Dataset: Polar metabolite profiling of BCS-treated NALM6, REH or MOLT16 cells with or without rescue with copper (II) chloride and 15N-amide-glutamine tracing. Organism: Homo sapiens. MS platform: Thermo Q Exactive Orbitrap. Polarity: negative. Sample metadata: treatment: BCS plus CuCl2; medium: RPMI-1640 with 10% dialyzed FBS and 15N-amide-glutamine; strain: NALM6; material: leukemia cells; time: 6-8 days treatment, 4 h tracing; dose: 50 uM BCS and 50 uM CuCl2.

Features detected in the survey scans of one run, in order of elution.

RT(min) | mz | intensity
6.70 | 537.010 | 4.9e5
6.70 | 294.994 | 3.3e5
6.70 | 408.045 | 3.3e5
6.70 | 286.920 | 3.3e5
6.70 | 372.973 | 2.7e5
6.70 | 373.022 | 2.7e5
6.70 | 626.952 | 2.4e5
6.70 | 295.885 | 2.4e5
6.70 | 323.062 | 2.3e5
6.70 | 436.045 | 2.0e5
6.70 | 243.990 | 1.9e5
6.70 | 553.004 | 1.5e5
6.73 | 272.003 | 2.8e6
6.73 | 233.031 | 2.1e6
6.73 | 177.042 | 8.8e5
6.73 | 193.009 | 8.7e5
6.73 | 178.993 | 7.0e5
6.73 | 154.986 | 6.5e5
6.73 | 171.989 | 5.1e5
6.73 | 107.992 | 3.4e5
6.73 | 110.026 | 2.5e5
6.73 | 127.005 | 2.2e5
6.73 | 94.996 | 1.8e5
6.75 | 213.983 | 6.0e5
6.75 | 258.089 | 2.1e5
6.75 | 422.996 | 1.5e5
6.80 | 272.003 | 2.0e6
6.80 | 269.040 | 1.8e6
6.80 | 586.993 | 1.6e6
6.80 | 367.007 | 8.8e5
6.80 | 398.956 | 7.4e5
6.80 | 352.971 | 6.7e5
6.80 | 245.982 | 6.2e5
6.80 | 427.940 | 4.6e5
6.80 | 278.983 | 4.0e5
6.80 | 337.013 | 3.5e5
6.80 | 316.040 | 3.0e5
6.80 | 286.920 | 2.8e5
6.80 | 256.974 | 2.2e5
6.80 | 378.970 | 2.1e5
6.82 | 351.012 | 1.5e6
6.82 | 229.017 | 7.8e5
6.82 | 409.044 | 6.6e5
6.82 | 234.035 | 2.6e5
6.82 | 366.971 | 1.9e5
6.85 | 426.938 | 3.2e6
6.85 | 260.981 | 1.9e6
6.85 | 232.974 | 1.6e6
6.85 | 261.981 | 1.6e6
6.85 | 227.006 | 1.1e6
6.85 | 351.979 | 1.1e6
6.85 | 230.982 | 5.0e5
6.85 | 410.960 | 4.5e5
6.85 | 321.001 | 4.5e5
6.85 | 277.990 | 4.5e5
6.85 | 228.979 | 4.4e5
6.85 | 306.967 | 3.8e5
6.85 | 226.009 | 3.2e5
6.85 | 605.004 | 1.5e5
6.88 | 233.031 | 2.6e6
6.88 | 172.025 | 2.1e5
6.88 | 319.003 | 1.6e5
6.90 | 246.024 | 2.4e5
6.92 | 243.990 | 1.5e5
6.95 | 426.938 | 2.6e6
6.95 | 260.993 | 2.5e6
6.95 | 391.034 | 1.2e6
6.95 | 277.009 | 1.0e6
6.95 | 398.956 | 1.0e6
6.95 | 416.947 | 1.0e6
6.95 | 365.994 | 9.4e5
6.95 | 336.021 | 8.3e5
6.95 | 395.168 | 7.2e5
6.95 | 584.977 | 6.8e5
6.95 | 366.987 | 6.8e5
6.95 | 274.000 | 5.2e5
6.95 | 428.932 | 5.1e5
6.95 | 245.972 | 4.7e5
6.95 | 289.038 | 4.4e5
6.95 | 383.047 | 4.0e5
6.95 | 372.958 | 3.9e5
6.95 | 262.989 | 3.4e5
6.95 | 246.019 | 3.4e5
6.95 | 410.960 | 3.3e5
6.95 | 226.997 | 3.2e5
6.95 | 129.057 | 2.9e5
6.95 | 347.026 | 2.9e5
6.95 | 352.016 | 2.7e5
6.95 | 626.952 | 2.3e5
6.95 | 291.975 | 2.3e5
6.95 | 381.990 | 2.2e5
6.95 | 132.058 | 2.1e5
6.95 | 226.019 | 2.0e5
6.95 | 422.997 | 1.9e5
6.95 | 244.008 | 1.8e5
6.95 | 288.918 | 1.8e5
6.95 | 365.975 | 1.7e5
6.95 | 408.046 | 1.7e5
6.95 | 100.986 | 1.5e5
6.97 | 277.944 | 5.8e5
6.98 | 147.031 | 2.0e6
6.98 | 102.020 | 4.9e5
6.98 | 178.993 | 4.0e5
6.98 | 115.005 | 2.6e5
6.98 | 199.011 | 2.0e5
7.00 | 145.016 | 1.2e6
7.00 | 135.032 | 1.1e6
7.00 | 190.037 | 1.0e6
7.00 | 101.025 | 6.7e5
7.00 | 85.030 | 6.3e5
7.00 | 121.031 | 5.8e5
7.00 | 395.000 | 5.6e5
7.00 | 105.020 | 5.2e5
7.00 | 94.981 | 4.2e5
7.00 | 395.177 | 4.0e5
7.00 | 83.025 | 3.7e5
7.00 | 136.042 | 3.4e5
7.00 | 395.007 | 3.2e5
7.00 | 127.005 | 3.2e5
7.00 | 123.010 | 2.8e5
7.00 | 130.016 | 2.7e5
7.00 | 319.003 | 2.7e5
7.00 | 115.042 | 2.5e5
7.00 | 395.994 | 2.4e5
7.00 | 110.026 | 2.1e5
7.00 | 394.915 | 2.0e5
7.00 | 306.967 | 2.0e5
7.00 | 261.010 | 1.8e5
7.00 | 230.009 | 1.7e5
7.00 | 234.034 | 1.6e5
7.00 | 424.580 | 1.6e5
7.00 | 417.949 | 1.6e5
7.02 | 260.988 | 6.5e5
7.02 | 257.968 | 4.3e5
7.02 | 257.996 | 4.2e5
7.02 | 257.970 | 3.8e5
7.02 | 257.993 | 2.4e5
7.02 | 304.978 | 1.7e5
7.02 | 244.974 | 1.5e5
7.03 | 350.976 | 2.9e6
7.03 | 89.025 | 2.0e6
7.03 | 99.009 | 1.7e6
7.03 | 112.990 | 1.3e6
7.03 | 87.009 | 8.6e5
7.03 | 196.980 | 7.9e5
7.03 | 117.021 | 4.6e5
7.03 | 71.014 | 3.0e5
7.03 | 88.004 | 2.7e5
7.03 | 207.052 | 2.5e5
7.03 | 98.025 | 2.3e5
7.03 | 141.018 | 1.9e5
7.05 | 316.040 | 5.7e5
7.05 | 395.171 | 4.8e5
7.05 | 270.043 | 4.2e5
7.05 | 321.985 | 2.0e5
7.05 | 295.885 | 1.9e5
7.05 | 277.996 | 1.9e5
7.05 | 378.970 | 1.7e5
7.05 | 588.990 | 1.6e5
7.05 | 272.003 | 1.7e6
7.05 | 174.985 | 2.5e5
7.08 | 245.016 | 2.6e6
7.08 | 780.948 | 4.8e5
7.08 | 384.975 | 3.2e5
7.08 | 153.993 | 2.4e5
7.08 | 139.025 | 2.0e5
7.08 | 152.986 | 1.7e5
7.10 | 276.017 | 2.5e6
7.10 | 726.994 | 2.0e6
7.10 | 114.058 | 1.4e6
7.10 | 122.087 | 9.0e5
7.10 | 163.026 | 8.6e5
7.10 | 212.076 | 7.0e5
7.10 | 116.073 | 6.8e5
7.10 | 255.234 | 6.7e5
7.10 | 553.005 | 5.9e5
7.10 | 201.027 | 4.4e5
7.10 | 254.016 | 4.3e5
7.10 | 126.988 | 4.0e5
7.10 | 143.109 | 3.5e5
7.10 | 538.014 | 2.7e5
7.10 | 226.997 | 2.6e5
7.10 | 156.014 | 2.4e5
7.10 | 347.026 | 2.0e5
7.10 | 294.994 | 2.0e5
7.10 | 171.140 | 1.8e5
7.10 | 137.037 | 1.7e5
7.17 | 355.053 | 2.0e6
7.17 | 365.035 | 1.2e6
7.17 | 537.010 | 9.0e5
7.17 | 337.042 | 7.3e5
7.17 | 458.903 | 4.3e5
7.17 | 307.048 | 2.3e5
7.17 | 460.900 | 2.3e5
7.17 | 295.885 | 1.9e5
7.17 | 527.025 | 1.5e5
7.20 | 272.003 | 8.4e5
7.22 | 395.175 | 2.4e5
7.22 | 321.001 | 2.8e6
7.22 | 790.938 | 2.8e6
7.22 | 555.020 | 2.3e6
7.22 | 758.966 | 2.1e6
7.22 | 143.000 | 1.8e6
7.22 | 247.027 | 1.7e6
7.22 | 323.062 | 1.5e6
7.22 | 728.991 | 9.7e5
7.22 | 246.024 | 8.1e5
7.22 | 362.042 | 8.0e5
7.22 | 335.043 | 6.2e5
7.22 | 378.988 | 5.2e5
7.22 | 116.073 | 5.1e5
7.22 | 316.040 | 4.2e5
7.22 | 291.053 | 4.1e5
7.22 | 394.987 | 3.9e5
7.22 | 812.920 | 3.9e5
7.22 | 291.036 | 3.9e5
7.22 | 246.031 | 3.6e5
7.22 | 136.042 | 3.5e5
7.22 | 288.976 | 3.2e5
7.22 | 261.043 | 2.7e5
7.22 | 98.743 | 2.7e5
7.22 | 278.983 | 2.6e5
7.22 | 292.011 | 2.5e5
7.22 | 322.997 | 2.5e5
7.22 | 229.016 | 2.4e5
7.22 | 151.982 | 2.3e5
7.22 | 141.020 | 1.9e5
7.22 | 381.049 | 1.9e5
7.22 | 334.048 | 1.8e5
7.22 | 351.959 | 1.7e5
7.22 | 245.972 | 1.7e5
7.22 | 425.989 | 1.7e5
7.22 | 423.999 | 1.5e5
7.22 | 362.054 | 1.5e5
7.22 | 318.064 | 1.5e5
7.25 | 138.021 | 2.8e6
7.25 | 134.051 | 4.6e5
7.25 | 201.026 | 3.1e5
7.25 | 126.987 | 2.3e5
7.27 | 146.047 | 3.2e6
7.27 | 163.026 | 2.0e6
7.27 | 207.052 | 9.2e5
7.27 | 174.014 | 9.1e5
7.27 | 120.071 | 7.8e5
7.27 | 117.021 | 6.3e5
7.27 | 386.973 | 3.4e5
7.27 | 381.031 | 2.5e5
7.27 | 189.005 | 2.4e5
7.27 | 130.016 | 2.4e5
7.27 | 193.036 | 2.4e5
7.27 | 774.960 | 2.3e5
7.27 | 129.057 | 1.5e5
7.32 | 366.996 | 1.1e6
7.32 | 245.016 | 7.4e5
7.32 | 333.047 | 4.2e5
7.32 | 291.009 | 3.7e5
7.32 | 319.048 | 2.7e5
7.32 | 393.049 | 2.2e5
7.32 | 289.057 | 2.2e5
7.32 | 274.057 | 1.9e5
7.32 | 352.015 | 1.9e5
7.32 | 257.031 | 1.7e5
7.32 | 571.016 | 1.6e5
7.35 | 233.031 | 2.7e6
7.35 | 230.011 | 2.1e6
7.35 | 304.068 | 1.9e6
7.35 | 275.022 | 1.4e6
7.35 | 335.062 | 1.4e6
7.35 | 165.998 | 1.1e6
7.35 | 71.014 | 9.7e5
7.35 | 142.016 | 8.2e5
7.35 | 249.062 | 7.9e5
7.35 | 217.036 | 7.2e5
7.35 | 518.964 | 6.5e5
7.35 | 231.052 | 4.6e5
7.35 | 307.068 | 4.5e5
7.35 | 203.021 | 4.4e5
7.35 | 247.046 | 4.1e5
7.35 | 431.095 | 4.0e5
7.35 | 155.048 | 3.9e5
7.35 | 256.047 | 3.9e5
7.35 | 141.021 | 3.8e5
7.35 | 353.037 | 3.8e5
7.35 | 287.041 | 3.8e5
7.35 | 235.047 | 3.6e5
7.35 | 171.042 | 3.5e5
7.35 | 291.975 | 3.5e5
7.35 | 192.052 | 3.4e5
7.35 | 373.022 | 3.4e5
7.35 | 390.049 | 3.2e5
7.35 | 201.983 | 3.0e5
7.35 | 407.064 | 2.8e5
7.35 | 364.972 | 2.7e5
7.35 | 381.970 | 2.6e5
7.35 | 215.068 | 2.6e5
7.35 | 263.041 | 2.6e5
7.35 | 130.089 | 2.5e5
7.35 | 365.010 | 2.5e5
7.35 | 199.026 | 2.5e5
7.35 | 221.031 | 2.4e5
7.35 | 579.001 | 2.4e5
7.35 | 504.081 | 2.3e5
7.35 | 232.007 | 2.3e5
7.35 | 198.015 | 2.2e5
7.35 | 189.042 | 2.0e5
7.35 | 423.059 | 2.0e5
7.35 | 368.982 | 2.0e5
7.35 | 565.004 | 1.9e5
7.35 | 108.005 | 1.9e5
7.35 | 447.060 | 1.8e5
7.35 | 151.053 | 1.8e5
7.35 | 125.026 | 1.7e5
7.35 | 417.049 | 1.6e5
7.35 | 435.060 | 1.6e5
7.35 | 389.053 | 1.6e5
7.35 | 259.130 | 1.5e5
7.35 | 347.043 | 1.5e5
7.35 | 153.068 | 1.5e5
7.37 | 493.065 | 1.7e5
7.37 | 138.987 | 3.1e6
7.37 | 119.037 | 2.7e6
7.37 | 138.021 | 2.7e6
7.37 | 89.025 | 2.6e6
7.37 | 172.026 | 2.2e6
7.37 | 124.000 | 2.1e6
7.37 | 111.010 | 2.0e6
7.37 | 161.011 | 1.8e6
7.37 | 135.032 | 1.1e6
7.37 | 145.016 | 1.0e6
7.37 | 241.021 | 9.7e5
7.37 | 361.023 | 9.7e5
7.37 | 190.037 | 9.6e5
7.37 | 177.042 | 7.2e5
7.37 | 150.003 | 7.0e5
7.37 | 140.001 | 6.6e5
7.37 | 127.005 | 5.1e5
7.37 | 154.016 | 5.0e5
7.37 | 174.042 | 4.7e5
7.37 | 187.099 | 4.2e5
7.37 | 197.031 | 4.0e5
7.37 | 116.037 | 3.7e5
7.37 | 115.061 | 2.9e5
7.37 | 168.985 | 2.6e5
7.37 | 187.026 | 2.6e5
7.37 | 110.026 | 2.2e5
7.37 | 148.995 | 2.0e5
7.37 | 123.058 | 2.0e5
7.37 | 202.037 | 2.0e5
7.37 | 231.990 | 1.9e5
7.37 | 233.982 | 1.9e5
7.37 | 302.052 | 1.7e5
7.40 | 162.042 | 8.5e5
7.40 | 83.014 | 6.5e5
7.40 | 121.031 | 5.9e5
7.40 | 165.042 | 5.4e5
7.40 | 209.031 | 4.3e5
7.40 | 296.476 | 4.3e5
7.40 | 201.053 | 4.2e5
7.40 | 157.125 | 4.0e5
7.40 | 115.042 | 3.8e5
7.40 | 115.078 | 3.2e5
7.40 | 231.014 | 2.9e5
7.40 | 153.021 | 2.7e5
7.40 | 273.073 | 2.4e5
7.40 | 245.031 | 2.4e5
7.40 | 156.014 | 2.4e5
7.40 | 166.056 | 2.2e5
7.40 | 164.990 | 2.1e5
7.40 | 784.152 | 2.0e5
7.40 | 353.008 | 1.8e5
7.40 | 143.036 | 1.8e5
7.40 | 588.992 | 1.7e5
7.40 | 169.016 | 1.7e5
7.40 | 319.067 | 1.5e5
7.40 | 360.038 | 1.5e5
7.42 | 275.997 | 9.7e5
7.42 | 405.029 | 7.4e5
7.42 | 593.960 | 4.3e5
7.42 | 317.052 | 3.4e5
7.42 | 360.026 | 2.8e5
7.42 | 315.017 | 2.7e5
7.42 | 406.992 | 2.4e5
7.42 | 274.481 | 2.9e5
7.47 | 350.976 | 2.3e6
7.47 | 276.988 | 1.6e6
7.47 | 273.977 | 1.4e6
7.47 | 275.980 | 1.3e6
7.47 | 303.975 | 9.6e5
7.47 | 232.974 | 5.9e5
7.47 | 394.757 | 4.7e5
7.47 | 245.982 | 2.7e5
7.47 | 427.940 | 2.2e5
7.47 | 244.025 | 1.6e5
7.49 | 289.029 | 1.8e6
7.49 | 265.057 | 1.4e6
7.49 | 322.003 | 1.1e6
7.49 | 278.013 | 7.0e5
7.49 | 336.021 | 6.4e5
7.49 | 385.052 | 4.9e5
7.49 | 319.987 | 4.8e5
